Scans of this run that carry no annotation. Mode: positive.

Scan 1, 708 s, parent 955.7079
115.076 | 27.12
117.090 | 75.15
157.122 | 62.65
159.136 | 41.72
175.133 | 100.00
186.125 | 38.94
215.145 | 33.86
233.174 | 47.66
244.164 | 49.00
270.708 | 21.46
273.186 | 53.12
291.209 | 32.42
302.204 | 22.79
349.257 | 21.58
389.259 | 23.83
447.288 | 31.15
505.332 | 31.62
563.382 | 23.60
621.401 | 25.10
679.462 | 25.39
737.504 | 23.66
955.703 | 53.86

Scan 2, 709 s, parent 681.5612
141.090 | 2.98
209.113 | 2.46
223.134 | 2.34
227.198 | 2.80
283.262 | 7.86
284.268 | 6.53
285.264 | 3.93
337.103 | 24.24
338.099 | 2.52
361.236 | 5.12
365.135 | 53.03
366.141 | 13.65
367.144 | 3.67
395.260 | 2.18
397.272 | 2.28
401.226 | 6.60
679.550 | 9.59
681.563 | 100.00

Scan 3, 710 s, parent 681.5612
153.092 | 1.97
205.124 | 2.06
261.146 | 1.88
283.257 | 3.23
284.266 | 7.41
285.268 | 5.61
337.104 | 17.91
338.104 | 1.81
343.225 | 3.27
345.239 | 2.57
361.235 | 1.90
365.133 | 31.79
366.136 | 11.16
367.133 | 1.82
395.249 | 2.44
396.264 | 1.85
397.268 | 1.98
401.227 | 6.09
425.300 | 2.24
679.447 | 2.19
679.545 | 8.76
681.563 | 100.00

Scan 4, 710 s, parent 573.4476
137.062 | 4.17
227.198 | 100.00
233.117 | 13.38
235.130 | 4.36
291.188 | 14.16
337.100 | 10.93
573.442 | 20.87

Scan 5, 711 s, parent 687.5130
95.087 | 11.71
151.090 | 9.69
171.119 | 9.89
177.117 | 13.05
201.164 | 11.04
297.274 | 10.17
317.166 | 13.82
339.327 | 12.95
361.253 | 13.34
363.259 | 11.42
375.213 | 15.16
401.229 | 64.99
402.221 | 14.78
403.241 | 100.00
404.250 | 33.89
452.368 | 9.59
471.313 | 11.23
683.569 | 18.91
684.555 | 14.01
685.497 | 42.41
685.542 | 32.25
687.508 | 58.74

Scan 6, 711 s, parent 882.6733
87.045 | 9.33
109.058 | 10.56
226.947 | 23.38
227.132 | 9.61
239.150 | 9.23
277.181 | 10.37
285.176 | 10.65
311.305 | 9.61
337.102 | 11.50
367.303 | 10.56
539.312 | 10.27
566.419 | 9.89
567.472 | 10.65
599.424 | 10.18
599.466 | 15.73
627.453 | 9.33
824.209 | 9.71
879.661 | 32.06
879.755 | 11.59
880.662 | 17.07
880.715 | 16.03
882.663 | 100.00

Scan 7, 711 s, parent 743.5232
117.090 | 100.00
157.119 | 59.28
175.131 | 78.17
186.126 | 38.67
215.144 | 29.81
233.173 | 93.31
244.164 | 26.51
273.185 | 41.60
302.206 | 27.54
309.276 | 39.11
389.250 | 33.67
438.288 | 30.22
447.290 | 60.69
467.309 | 40.31
505.333 | 48.36
563.373 | 49.56
621.417 | 42.97
676.582 | 30.52
679.458 | 48.66
737.501 | 54.39
738.502 | 35.60
741.558 | 25.73

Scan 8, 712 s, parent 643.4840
115.077 | 28.56
117.091 | 89.70
157.122 | 62.70
175.132 | 62.11
186.122 | 30.20
233.174 | 100.00
273.181 | 24.95
291.214 | 40.72
313.198 | 29.54
331.206 | 25.32
371.238 | 24.67
389.248 | 75.39
438.289 | 32.89
447.295 | 62.06
505.331 | 54.64
506.331 | 25.32
563.374 | 71.88
621.423 | 51.42
622.414 | 26.27
641.512 | 34.81
641.539 | 42.70
643.486 | 32.01

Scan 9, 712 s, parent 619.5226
97.101 | 3.63
131.082 | 5.14
177.116 | 5.14
207.199 | 3.12
209.113 | 3.77
210.119 | 4.11
227.198 | 50.10
269.249 | 3.59
298.257 | 3.87
305.166 | 4.86
306.166 | 3.46
309.275 | 3.97
310.286 | 3.49
311.295 | 31.05
312.301 | 11.16
313.296 | 5.10
319.185 | 5.17
339.289 | 3.42
347.217 | 3.19
616.471 | 3.32
617.478 | 20.31
619.523 | 100.00

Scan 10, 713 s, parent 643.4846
117.090 | 99.56
157.121 | 48.46
175.132 | 80.57
186.123 | 55.71
215.145 | 21.66
233.173 | 80.37
244.163 | 21.37
273.186 | 20.18
291.216 | 42.11
329.245 | 23.05
331.206 | 25.54
380.241 | 20.31
389.251 | 100.00
438.287 | 22.17
445.278 | 21.61
447.293 | 84.28
505.330 | 81.84
506.338 | 28.83
563.373 | 63.57
621.416 | 59.18
622.418 | 21.94
641.521 | 55.18

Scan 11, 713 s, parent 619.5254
105.072 | 3.04
137.101 | 3.19
147.119 | 5.71
165.162 | 3.13
183.098 | 4.27
195.112 | 3.19
197.194 | 3.40
198.115 | 3.55
209.114 | 9.47
227.198 | 41.26
228.203 | 10.11
262.259 | 3.16
283.260 | 3.22
295.262 | 3.19
305.172 | 36.33
307.113 | 3.01
311.297 | 25.81
312.291 | 10.35
333.204 | 7.64
617.437 | 5.11
617.487 | 7.40
619.522 | 100.00

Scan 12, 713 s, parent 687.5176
95.083 | 10.64
144.096 | 9.28
183.014 | 13.54
224.137 | 10.93
277.235 | 10.54
293.166 | 10.25
309.285 | 13.64
316.150 | 13.24
337.169 | 10.44
377.240 | 17.21
401.232 | 41.48
401.375 | 9.58
403.246 | 100.00
404.253 | 30.27
409.263 | 9.09
503.402 | 13.64
621.482 | 9.48
622.506 | 13.24
683.527 | 10.06
684.566 | 23.99
685.507 | 63.23
687.511 | 66.46

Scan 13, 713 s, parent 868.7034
119.102 | 7.87
151.105 | 7.26
158.967 | 7.50
159.112 | 11.08
168.146 | 7.80
219.168 | 9.41
251.112 | 8.79
255.230 | 100.00
256.239 | 10.09
299.258 | 7.65
365.147 | 9.56
387.305 | 7.72
411.355 | 7.80
472.300 | 8.11
583.429 | 8.56
699.508 | 7.34
733.641 | 10.63
736.615 | 7.50
864.711 | 11.85
865.681 | 10.78
866.675 | 53.76
868.692 | 38.06

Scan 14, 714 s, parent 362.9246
90.960 | 10.77
90.976 | 42.21
105.034 | 100.00
106.035 | 12.74
125.036 | 11.19
158.966 | 13.45
163.076 | 85.99
164.078 | 25.93
165.076 | 11.76
243.103 | 26.49
306.136 | 10.20
321.170 | 9.77
361.233 | 14.45

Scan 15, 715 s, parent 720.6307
81.068 | 6.64
99.122 | 5.48
125.093 | 5.90
135.079 | 9.27
139.073 | 8.43
139.104 | 6.48
181.077 | 5.43
239.249 | 5.48
283.262 | 100.00
284.265 | 20.54
307.268 | 6.64
308.269 | 8.43
309.272 | 6.01
325.272 | 17.44
343.221 | 8.59
365.224 | 5.74
377.238 | 5.53
447.290 | 6.43
455.410 | 5.69
623.405 | 5.43
718.531 | 6.95
718.574 | 5.95

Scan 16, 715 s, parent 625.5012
121.098 | 8.31
133.101 | 7.64
137.091 | 8.31
151.109 | 9.65
165.095 | 16.03
225.162 | 9.23
227.203 | 8.31
228.209 | 16.77
283.165 | 12.41
317.172 | 10.15
341.203 | 11.24
343.222 | 10.91
411.381 | 9.99
447.291 | 7.64
471.377 | 34.06
472.387 | 17.53
513.390 | 7.80
622.541 | 30.79
623.461 | 14.51
623.506 | 21.64
623.550 | 39.84
625.498 | 100.00

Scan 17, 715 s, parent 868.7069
143.067 | 7.64
149.134 | 7.79
181.152 | 7.71
201.162 | 10.08
255.230 | 100.00
256.233 | 36.72
313.279 | 6.95
335.197 | 7.94
397.305 | 9.77
417.268 | 7.10
421.358 | 7.18
555.403 | 8.40
595.461 | 7.10
611.442 | 11.60
692.666 | 7.40
732.649 | 10.46
798.013 | 8.09
864.676 | 11.45
865.075 | 7.25
865.683 | 22.06
866.521 | 7.64
866.674 | 65.58

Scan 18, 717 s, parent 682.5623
147.117 | 7.24
207.134 | 5.26
244.185 | 5.18
262.248 | 5.91
283.257 | 10.99
284.262 | 13.54
337.102 | 39.21
337.307 | 6.09
338.104 | 19.80
345.246 | 4.84
362.247 | 4.35
365.133 | 100.00
366.140 | 44.58
367.140 | 10.19
371.255 | 4.35
397.275 | 5.84
399.212 | 9.29
399.246 | 5.43
614.563 | 4.66
679.558 | 24.07
680.536 | 12.81
682.564 | 43.87

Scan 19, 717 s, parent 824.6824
93.070 | 7.95
107.084 | 10.03
216.923 | 9.67
227.238 | 7.95
255.231 | 100.00
256.231 | 10.10
283.255 | 20.48
284.264 | 11.10
337.088 | 8.53
438.291 | 10.10
508.383 | 9.24
511.396 | 8.74
640.915 | 11.60
679.463 | 8.74
820.579 | 8.31
821.648 | 19.84
822.238 | 11.60
822.573 | 15.83
822.600 | 16.83
822.695 | 17.63
822.908 | 12.10
824.685 | 43.55

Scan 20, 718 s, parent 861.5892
117.089 | 9.61
149.138 | 6.63
212.171 | 11.38
247.217 | 6.98
275.178 | 7.78
281.248 | 6.92
421.350 | 9.44
425.376 | 8.29
467.306 | 6.46
523.412 | 6.46
554.356 | 8.64
561.344 | 7.89
612.403 | 10.58
662.590 | 8.58
663.597 | 11.44
680.636 | 8.29
787.033 | 14.59
792.590 | 100.00
793.594 | 58.25
794.600 | 15.10
795.597 | 9.78
859.640 | 14.14

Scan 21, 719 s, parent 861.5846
123.084 | 8.46
137.062 | 7.57
145.105 | 9.97
165.128 | 8.52
211.094 | 8.90
278.247 | 10.86
447.291 | 7.45
467.309 | 14.27
541.423 | 7.83
662.609 | 9.16
792.593 | 100.00
793.596 | 66.99
794.603 | 31.01
795.615 | 7.95
814.593 | 10.42
815.593 | 10.29
857.610 | 13.70
857.701 | 11.80
858.628 | 12.31
859.637 | 12.44
859.707 | 12.31
861.585 | 8.84

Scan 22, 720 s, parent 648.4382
117.090 | 29.03
157.119 | 10.37
175.132 | 24.28
186.123 | 15.66
215.148 | 9.84
233.176 | 20.51
291.215 | 9.69
331.206 | 12.01
337.105 | 100.00
338.105 | 16.70
380.242 | 14.50
389.251 | 37.62
409.269 | 12.96
438.283 | 14.84
447.292 | 32.37
448.291 | 14.31
496.323 | 12.38
505.334 | 33.81
563.376 | 19.53
621.417 | 26.90
645.496 | 13.78
648.438 | 69.34

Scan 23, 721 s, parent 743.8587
117.091 | 100.00
157.123 | 44.04
175.132 | 81.74
186.122 | 70.90
215.145 | 48.17
233.174 | 82.52
291.218 | 26.81
380.243 | 30.13
389.251 | 50.78
409.267 | 28.05
438.286 | 30.00
438.788 | 32.06
447.292 | 54.64
467.309 | 40.38
505.335 | 54.05
525.349 | 39.14
563.378 | 48.12
621.419 | 49.05
679.454 | 44.36
680.463 | 33.30
737.503 | 56.25
741.580 | 36.08

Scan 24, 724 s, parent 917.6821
130.102 | 27.95
135.099 | 26.66
175.131 | 36.16
215.148 | 37.43
219.172 | 27.69
226.945 | 26.93
277.185 | 27.44
283.257 | 30.25
293.213 | 34.11
309.171 | 28.20
379.210 | 26.66
438.795 | 27.44
503.337 | 28.20
509.305 | 29.22
554.371 | 39.75
851.635 | 28.98
913.673 | 36.16
913.726 | 43.58
914.723 | 58.74
915.657 | 42.31
915.724 | 53.86
917.674 | 100.00

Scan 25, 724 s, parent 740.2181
117.089 | 77.20
157.122 | 65.87
175.131 | 97.75
186.124 | 38.65
215.160 | 24.07
233.174 | 100.00
255.230 | 46.68
291.216 | 42.90
302.204 | 31.47
349.252 | 27.88
389.247 | 45.75
438.292 | 23.39
447.291 | 57.71
467.306 | 29.74
505.328 | 52.98
563.364 | 44.19
621.416 | 38.06
679.457 | 35.08
737.498 | 41.67
737.560 | 26.95
738.502 | 29.35
738.591 | 27.00

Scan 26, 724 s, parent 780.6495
169.130 | 4.24
191.166 | 4.98
204.153 | 5.80
223.129 | 4.11
233.171 | 4.07
242.922 | 4.03
255.231 | 100.00
256.234 | 19.70
257.235 | 4.57
269.202 | 4.48
283.265 | 30.62
293.208 | 7.78
297.277 | 14.03
309.169 | 4.20
351.216 | 5.68
439.312 | 5.18
643.481 | 5.43
776.596 | 7.78
777.557 | 4.86
777.602 | 5.68
778.665 | 5.10

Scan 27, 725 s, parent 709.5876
109.065 | 4.96
113.058 | 5.76
141.100 | 4.92
149.127 | 5.28
195.144 | 4.92
199.135 | 5.68
213.156 | 4.27
227.126 | 4.75
292.199 | 5.84
312.303 | 8.02
365.134 | 100.00
366.131 | 21.03
367.141 | 5.44
367.222 | 6.97
377.337 | 4.19
411.358 | 8.86
427.281 | 5.16
453.303 | 6.32
454.305 | 5.16
706.683 | 4.23
707.576 | 73.14
709.587 | 53.71

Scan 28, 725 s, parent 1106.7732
115.075 | 33.19
117.089 | 54.31
157.124 | 14.97
158.126 | 21.69
159.147 | 22.26
215.162 | 43.94
233.173 | 41.25
244.164 | 14.39
273.177 | 48.55
293.203 | 15.55
406.802 | 15.93
420.872 | 18.24
427.309 | 14.01
438.311 | 14.01
445.278 | 21.30
572.391 | 17.66
621.433 | 23.61
1103.308 | 42.41
1103.789 | 82.50
1104.282 | 63.73
1104.791 | 30.51
1106.781 | 100.00

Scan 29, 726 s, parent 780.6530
177.113 | 6.61
191.142 | 4.09
227.234 | 6.71
255.231 | 100.00
256.234 | 16.13
283.260 | 10.48
297.280 | 10.48
497.321 | 4.02
525.349 | 4.34
777.612 | 6.49
780.653 | 13.44

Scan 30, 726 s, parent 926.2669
223.066 | 12.02
225.065 | 9.98
297.082 | 11.69
299.064 | 10.19
311.288 | 12.18
355.067 | 100.00
356.070 | 20.65
357.068 | 17.27
359.030 | 23.88
371.101 | 45.70
372.104 | 16.47
373.096 | 20.34
429.087 | 40.72
445.118 | 13.95
446.116 | 11.43
503.101 | 13.53
792.595 | 35.89
921.995 | 42.70
922.754 | 12.12
923.018 | 37.87
923.682 | 14.32
924.707 | 12.45

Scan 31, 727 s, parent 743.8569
117.091 | 31.64
157.120 | 25.56
175.133 | 100.00
186.124 | 71.09
215.147 | 22.14
233.173 | 48.73
244.165 | 19.02
273.187 | 25.93
309.278 | 26.07
389.254 | 42.58
409.262 | 24.32
438.285 | 37.77
447.294 | 56.15
496.328 | 23.90
505.331 | 45.87
525.343 | 17.20
554.372 | 18.47
563.375 | 53.86
621.418 | 33.74
679.465 | 45.19
737.503 | 45.53
741.580 | 65.28

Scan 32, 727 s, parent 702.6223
159.118 | 7.34
163.075 | 5.44
167.053 | 5.98
169.102 | 5.80
185.126 | 7.46
212.137 | 6.04
245.225 | 11.24
247.246 | 7.81
255.314 | 7.16
261.110 | 8.17
309.279 | 100.00
310.280 | 67.58
311.293 | 68.12
313.298 | 5.50
361.235 | 10.59
365.132 | 21.84
387.250 | 6.74
401.226 | 5.68
533.401 | 6.51
659.520 | 5.92
699.482 | 8.23
699.557 | 25.02

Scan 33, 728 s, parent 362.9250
90.976 | 10.06
91.027 | 10.06
105.032 | 86.23
106.020 | 9.55
106.031 | 12.23
158.963 | 21.40
163.076 | 100.00
164.079 | 19.49
203.069 | 7.90
231.087 | 10.19
243.098 | 24.96
269.312 | 11.59
271.198 | 10.06
324.358 | 10.32
333.155 | 9.81
361.178 | 9.68
361.223 | 14.39

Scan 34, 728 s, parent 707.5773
93.073 | 6.87
125.123 | 4.58
200.954 | 4.99
207.137 | 5.32
309.160 | 4.91
309.277 | 7.53
310.284 | 10.02
311.294 | 42.90
312.297 | 11.45
365.133 | 100.00
366.139 | 17.05
397.261 | 4.50
401.262 | 4.34
411.283 | 4.54
453.303 | 7.48
516.836 | 4.70
643.465 | 4.58
705.436 | 5.15
705.474 | 6.18
705.538 | 7.48
705.634 | 7.12
707.577 | 70.95

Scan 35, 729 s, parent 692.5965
97.078 | 9.69
123.089 | 12.51
147.119 | 9.84
151.109 | 14.45
227.202 | 9.36
252.157 | 11.22
255.230 | 100.00
256.233 | 15.91
261.155 | 10.01
283.113 | 9.28
283.263 | 33.89
292.199 | 8.72
297.283 | 19.62
303.222 | 9.61
337.202 | 9.28
379.276 | 9.28
437.346 | 10.25
439.316 | 9.44
467.306 | 11.70
689.531 | 20.83
690.531 | 14.28
692.593 | 19.29

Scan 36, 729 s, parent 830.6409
121.103 | 48.77
158.970 | 57.62
159.116 | 90.13
199.149 | 53.21
215.178 | 87.66
219.179 | 47.29
245.194 | 55.64
249.146 | 49.26
256.233 | 89.14
280.213 | 58.61
292.120 | 57.62
324.240 | 48.27
332.261 | 48.27
415.312 | 49.75
547.418 | 85.19
549.416 | 47.29
652.586 | 92.10
670.608 | 61.07
693.458 | 49.26
763.570 | 63.05
827.595 | 100.00
828.658 | 54.69

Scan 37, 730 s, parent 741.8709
115.075 | 41.19
117.092 | 76.17
157.125 | 38.13
175.132 | 100.00
215.147 | 48.39
233.175 | 98.63
273.189 | 29.35
291.215 | 39.67
302.211 | 27.25
389.250 | 26.15
438.286 | 39.33
438.789 | 33.15
447.291 | 58.40
467.310 | 28.15
496.327 | 31.42
505.333 | 46.88
563.378 | 44.48
621.415 | 31.08
679.455 | 54.44
737.499 | 67.68
739.578 | 30.18
739.608 | 28.10

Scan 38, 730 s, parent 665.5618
157.124 | 9.10
175.130 | 11.73
233.177 | 6.88
291.215 | 5.47
447.292 | 4.88
505.335 | 4.50
511.417 | 6.92
621.418 | 7.01
663.551 | 100.00
665.562 | 39.65

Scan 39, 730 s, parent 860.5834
151.107 | 4.62
157.102 | 6.32
186.123 | 4.54
209.135 | 4.19
273.188 | 5.53
281.239 | 4.15
389.258 | 5.65
425.381 | 8.61
438.795 | 4.86
447.346 | 4.15
463.314 | 4.43
468.806 | 4.43
679.284 | 4.19
680.618 | 4.82
696.593 | 5.29
792.595 | 100.00
793.591 | 42.94
794.602 | 7.43
815.578 | 4.39
856.597 | 4.66
857.631 | 9.36
858.669 | 8.61

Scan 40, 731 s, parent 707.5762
95.086 | 5.47
130.070 | 4.62
151.112 | 6.67
161.136 | 4.66
164.109 | 5.00
181.085 | 4.86
217.195 | 5.00
237.144 | 5.43
309.277 | 9.00
311.293 | 28.83
312.300 | 7.62
333.196 | 4.95
361.239 | 5.52
365.134 | 100.00
366.139 | 20.70
367.148 | 6.33
367.225 | 7.33
369.239 | 5.62
411.362 | 8.76
657.439 | 4.76
692.652 | 9.00
707.577 | 39.26

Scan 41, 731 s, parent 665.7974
115.076 | 4.64
117.091 | 6.41
175.130 | 4.75
186.124 | 4.28
233.173 | 6.49
291.212 | 5.98
389.245 | 4.29
445.278 | 4.59
447.302 | 4.77
505.341 | 4.32
511.407 | 7.68
563.373 | 7.93
663.550 | 100.00

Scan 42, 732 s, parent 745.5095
117.089 | 76.67
175.133 | 82.64
215.142 | 66.37
233.172 | 55.15
244.163 | 48.92
273.187 | 68.63
389.250 | 87.48
409.265 | 63.79
438.284 | 58.32
447.296 | 55.02
467.309 | 81.65
496.326 | 50.45
505.327 | 93.58
525.351 | 60.76
554.366 | 59.86
563.374 | 56.42
621.411 | 82.50
737.505 | 94.12
741.577 | 66.50
743.547 | 66.23
743.584 | 88.74
745.518 | 100.00

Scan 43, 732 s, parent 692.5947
151.108 | 9.00
159.118 | 7.04
163.115 | 6.92
167.071 | 6.98
180.149 | 6.73
227.160 | 7.04
251.149 | 6.61
255.229 | 100.00
256.238 | 12.24
275.170 | 6.30
283.265 | 29.20
284.266 | 7.22
297.275 | 14.14
315.231 | 6.49
351.225 | 7.28
411.251 | 8.75
437.330 | 16.28
438.350 | 9.18
439.322 | 8.57
688.517 | 6.73
689.498 | 6.67
689.550 | 7.04

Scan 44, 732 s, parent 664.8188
115.077 | 46.11
117.091 | 55.40
143.104 | 36.37
175.131 | 100.00
186.122 | 34.37
217.174 | 38.52
233.174 | 45.98
274.206 | 29.41
311.291 | 50.61
312.296 | 63.15
342.218 | 31.58
365.137 | 68.75
387.236 | 28.78
438.291 | 30.48
447.295 | 86.17
505.330 | 41.16
511.407 | 39.16
525.361 | 32.96
563.368 | 45.05
619.393 | 39.77
621.414 | 60.06
661.517 | 29.24

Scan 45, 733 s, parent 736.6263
115.072 | 6.90
117.095 | 8.62
123.078 | 4.14
157.124 | 8.94
175.130 | 6.04
195.151 | 5.78
255.231 | 100.00
256.237 | 10.15
273.183 | 5.32
283.262 | 25.46
291.211 | 4.34
298.276 | 8.60
349.253 | 4.80
389.249 | 4.69
410.275 | 4.75
411.367 | 5.58
453.287 | 6.18
602.506 | 9.69
621.417 | 4.11
733.575 | 8.11
734.597 | 6.84
736.619 | 13.28

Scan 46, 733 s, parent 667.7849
117.092 | 12.83
175.133 | 5.36
226.952 | 5.93
233.171 | 10.00
281.132 | 6.93
293.171 | 5.93
325.194 | 8.15
365.127 | 8.44
371.236 | 8.28
409.265 | 5.93
409.764 | 5.77
437.288 | 7.21
447.291 | 10.42
505.324 | 11.74
511.408 | 11.19
563.368 | 6.90
602.505 | 8.95
619.394 | 7.34
621.413 | 18.70
664.555 | 44.97
665.561 | 100.00
667.778 | 37.60

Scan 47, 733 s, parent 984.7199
99.079 | 28.25
157.122 | 52.39
175.134 | 79.54
186.124 | 76.03
215.145 | 40.62
233.171 | 100.00
244.164 | 29.20
273.187 | 28.42
291.216 | 66.99
367.264 | 21.74
387.227 | 20.31
418.303 | 19.36
453.838 | 19.84
505.339 | 30.96
621.405 | 26.51
737.501 | 25.88
911.621 | 22.85
978.703 | 35.08
981.685 | 22.69
981.735 | 30.47
982.755 | 24.91
984.726 | 30.64

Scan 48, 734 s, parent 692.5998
110.107 | 7.69
165.086 | 6.76
175.132 | 6.76
181.117 | 8.62
233.151 | 6.92
255.231 | 100.00
256.239 | 14.72
283.260 | 26.64
284.265 | 9.78
297.272 | 7.31
298.288 | 6.32
311.295 | 7.97
377.319 | 6.43
438.337 | 9.61
439.299 | 7.36
503.314 | 7.14
506.337 | 7.14
621.416 | 7.75
667.464 | 9.89
667.785 | 6.76
668.159 | 6.43
690.535 | 7.25

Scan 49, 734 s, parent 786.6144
116.109 | 10.95
127.075 | 10.60
151.112 | 10.26
171.079 | 10.26
256.236 | 13.23
284.130 | 9.92
311.293 | 12.88
363.267 | 10.03
424.321 | 10.95
445.252 | 15.05
474.399 | 12.77
533.425 | 11.06
644.442 | 9.81
717.572 | 11.74
719.541 | 11.28
720.612 | 12.77
782.582 | 11.97
782.613 | 17.44
783.595 | 12.66
783.715 | 10.15
784.629 | 27.25
786.612 | 100.00

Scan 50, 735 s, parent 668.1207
117.091 | 13.83
186.123 | 9.08
263.127 | 9.55
291.212 | 9.38
302.209 | 8.73
325.206 | 14.79
365.138 | 9.34
380.247 | 16.10
409.266 | 13.09
438.289 | 10.42
438.792 | 18.54
439.281 | 9.08
447.297 | 21.95
505.346 | 8.69
554.369 | 10.82
563.385 | 13.22
602.513 | 15.27
621.424 | 11.13
664.552 | 33.81
665.566 | 100.00
666.577 | 30.32
668.124 | 42.72

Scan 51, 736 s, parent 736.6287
87.047 | 6.35
115.074 | 6.62
117.097 | 9.33
157.122 | 12.62
175.133 | 11.17
233.175 | 5.85
255.156 | 7.81
255.230 | 100.00
256.235 | 45.26
283.261 | 25.85
297.277 | 9.68
313.200 | 10.83
409.269 | 6.16
429.284 | 5.66
439.342 | 6.23
453.312 | 6.35
563.371 | 8.30
602.521 | 8.72
621.418 | 5.85
733.547 | 7.81
734.548 | 7.15
736.619 | 10.79

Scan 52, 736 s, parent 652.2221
256.237 | 5.58
337.104 | 100.00
338.106 | 20.32
369.236 | 4.46

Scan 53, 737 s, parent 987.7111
157.120 | 30.64
175.133 | 58.22
186.124 | 39.09
215.139 | 18.66
217.181 | 19.20
233.172 | 55.11
270.710 | 19.97
273.190 | 24.39
291.216 | 18.96
331.226 | 26.16
407.300 | 23.62
418.786 | 18.19
505.334 | 22.60
619.395 | 21.22
732.557 | 23.37
737.521 | 21.67
851.637 | 19.50
983.764 | 19.89
984.719 | 40.81
985.242 | 31.58
985.748 | 31.81
987.707 | 100.00

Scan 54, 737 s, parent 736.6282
97.063 | 4.28
117.090 | 4.34
133.086 | 4.52
147.113 | 4.88
175.131 | 6.82
233.184 | 5.13
255.232 | 100.00
256.235 | 12.42
277.219 | 5.00
283.261 | 20.51
297.277 | 7.80
447.286 | 4.18
453.303 | 4.82
455.312 | 4.10
602.509 | 4.16
736.626 | 16.81

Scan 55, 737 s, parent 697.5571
133.090 | 6.96
135.117 | 6.49
178.102 | 3.26
186.124 | 5.91
211.132 | 3.52
255.229 | 8.23
265.137 | 3.55
283.262 | 4.46
354.226 | 3.55
361.232 | 3.77
383.215 | 5.47
387.252 | 4.31
413.283 | 3.59
415.283 | 4.06
439.322 | 8.44
627.491 | 3.95
631.470 | 6.74
648.795 | 3.30
658.776 | 3.41
695.531 | 9.78
695.581 | 28.61
697.556 | 100.00

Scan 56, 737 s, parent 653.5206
133.103 | 4.16
337.104 | 100.00
338.105 | 23.99
369.240 | 18.92
651.554 | 8.28

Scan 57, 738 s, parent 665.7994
108.086 | 5.48
117.092 | 14.34
157.120 | 11.68
175.133 | 17.70
186.123 | 10.08
233.176 | 14.97
244.164 | 6.36
291.216 | 6.80
365.133 | 5.74
380.245 | 6.30
389.249 | 14.90
390.256 | 5.41
409.264 | 5.63
438.289 | 7.34
447.290 | 16.70
467.303 | 6.73
496.323 | 7.43
505.334 | 13.57
563.378 | 12.92
621.419 | 14.95
622.419 | 8.00
663.552 | 100.00

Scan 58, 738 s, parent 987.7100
117.091 | 53.12
175.132 | 54.31
186.120 | 19.21
233.174 | 39.40
244.164 | 19.99
251.183 | 15.70
264.179 | 19.08
270.701 | 15.32
273.188 | 31.93
291.220 | 32.85
302.209 | 19.80
465.336 | 19.41
505.340 | 18.43
563.394 | 17.39
853.574 | 18.43
854.600 | 21.88
969.664 | 15.52
983.769 | 15.58
984.732 | 35.24
985.239 | 35.38
985.730 | 42.05
987.709 | 100.00

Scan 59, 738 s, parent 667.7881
115.077 | 11.90
117.090 | 21.01
157.119 | 16.64
175.135 | 10.91
186.125 | 12.62
215.145 | 12.04
233.175 | 16.54
281.140 | 12.45
351.225 | 10.33
365.130 | 14.26
389.252 | 21.01
409.263 | 26.15
447.293 | 36.11
448.300 | 11.43
467.311 | 13.54
505.338 | 24.90
554.876 | 11.05
563.374 | 26.61
621.420 | 15.76
664.564 | 48.05
665.562 | 100.00
667.789 | 60.01

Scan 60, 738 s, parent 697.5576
145.100 | 4.43
243.179 | 4.12
249.148 | 4.27
253.145 | 6.49
273.188 | 4.39
337.102 | 5.36
354.978 | 6.57
359.260 | 4.74
383.217 | 8.16
385.234 | 6.45
387.344 | 4.54
395.370 | 4.27
401.223 | 4.58
416.268 | 4.58
438.345 | 6.64
485.408 | 4.39
631.470 | 6.95
668.488 | 5.67
694.594 | 5.01
695.452 | 4.24
695.552 | 16.36
697.556 | 100.00

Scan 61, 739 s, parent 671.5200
109.101 | 12.13
135.122 | 8.62
259.162 | 8.76
264.129 | 8.91
281.135 | 26.51
309.289 | 11.40
337.105 | 9.06
387.249 | 100.00
388.251 | 20.89
389.225 | 12.05
602.511 | 12.49
603.514 | 9.57
631.487 | 9.13
664.667 | 8.84
667.460 | 17.31
667.792 | 43.31
668.119 | 50.39
668.456 | 47.27
668.785 | 26.00
669.487 | 12.05
669.531 | 17.60
671.528 | 70.70

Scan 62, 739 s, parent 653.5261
311.205 | 4.94
337.103 | 100.00
338.108 | 19.08
339.108 | 7.24
369.239 | 9.72
651.534 | 5.52
651.567 | 7.02
653.532 | 21.81

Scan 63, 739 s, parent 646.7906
107.083 | 8.67
119.084 | 11.21
157.126 | 8.67
175.138 | 12.03
255.232 | 57.76
256.241 | 11.46
271.206 | 9.49
283.259 | 23.82
318.165 | 10.31
322.705 | 9.74
331.214 | 10.47
337.101 | 100.00
341.305 | 8.59
367.339 | 8.18
387.326 | 9.00
408.233 | 8.35
467.417 | 13.59
593.402 | 8.18
621.416 | 12.27
643.518 | 8.51
644.445 | 10.56
644.518 | 9.58

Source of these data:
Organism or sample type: Homo sapiens
Instrument: maXis
Study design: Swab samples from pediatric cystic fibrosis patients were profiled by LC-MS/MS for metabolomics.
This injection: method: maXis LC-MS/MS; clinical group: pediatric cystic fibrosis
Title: Pediatric CF samples
